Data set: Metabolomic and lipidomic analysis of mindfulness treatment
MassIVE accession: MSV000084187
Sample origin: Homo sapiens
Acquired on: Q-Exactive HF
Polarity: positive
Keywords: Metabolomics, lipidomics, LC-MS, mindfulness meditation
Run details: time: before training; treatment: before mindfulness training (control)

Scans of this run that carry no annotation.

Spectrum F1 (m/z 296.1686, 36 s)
{296.1673: 100%, 236.1363: 86%, 193.1307: 34%, 160.0336: 3%, 105.0334: 2%}

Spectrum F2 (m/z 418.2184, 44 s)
{119.0855: 100%, 120.0888: 95%, 121.0922: 28%, 418.2208: 4%, 122.0956: 4%, 91.0546: 3%, 92.0579: 2%}

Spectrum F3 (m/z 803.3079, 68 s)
{433.1189: 100%, 417.0874: 96%, 451.1294: 60%, 803.3096: 52%, 244.9630: 39%, 271.0746: 31%, 435.0979: 12%, 175.1116: 11%, 377.0580: 11%, 474.1441: 11%}

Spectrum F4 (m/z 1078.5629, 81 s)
{119.0855: 100%, 531.2728: 31%, 133.0645: 15%, 263.1270: 6%, 397.1996: 4%, 91.0545: 3%, 135.0802: 3%, 307.1165: 2%}

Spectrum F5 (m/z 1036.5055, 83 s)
{119.0854: 100%, 531.2729: 41%, 133.0645: 15%, 263.1267: 7%, 397.1983: 4%, 91.0544: 3%, 307.1180: 3%, 83.0493: 3%, 411.1779: 3%, 135.0800: 3%}

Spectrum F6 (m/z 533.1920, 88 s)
{382.1822: 100%, 161.0956: 77%, 231.1736: 65%, 175.1113: 25%, 119.0854: 21%, 120.0888: 6%, 133.0645: 6%, 533.1934: 5%, 57.0705: 4%, 133.1009: 4%}

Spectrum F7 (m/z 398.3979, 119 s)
{149.0232: 100%, 119.0855: 36%, 120.0886: 11%, 255.7810: 5%, 133.0644: 4%, 79.9749: 4%}

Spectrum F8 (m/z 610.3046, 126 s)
{565.2472: 100%, 223.0506: 27%, 509.1802: 13%, 610.3021: 10%, 500.0926: 8%, 279.1133: 7%, 133.0649: 6%}

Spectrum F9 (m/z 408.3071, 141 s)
{250.1768: 100%, 81.0189: 78%, 221.1743: 42%, 266.1725: 37%, 94.0267: 32%, 236.1611: 21%, 164.1040: 14%, 206.1511: 13%, 178.1199: 13%, 136.0728: 11%}

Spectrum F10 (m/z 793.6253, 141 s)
{250.1770: 100%, 81.0189: 42%, 236.1613: 37%, 266.1714: 34%, 408.3076: 33%, 221.1746: 29%, 94.0267: 18%, 362.3020: 17%, 406.2895: 15%, 206.1509: 12%}

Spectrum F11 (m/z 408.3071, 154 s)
{250.1773: 100%, 81.0190: 81%, 221.1738: 49%, 94.0266: 31%, 236.1606: 26%, 206.7770: 24%, 266.1723: 23%, 206.1509: 18%, 164.1045: 16%, 362.3016: 16%}

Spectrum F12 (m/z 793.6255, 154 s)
{250.1771: 100%, 81.0190: 58%, 236.1614: 51%, 221.1745: 39%, 266.1722: 35%, 362.3013: 25%, 94.0265: 24%, 408.3092: 19%, 206.1510: 14%, 220.1660: 13%}
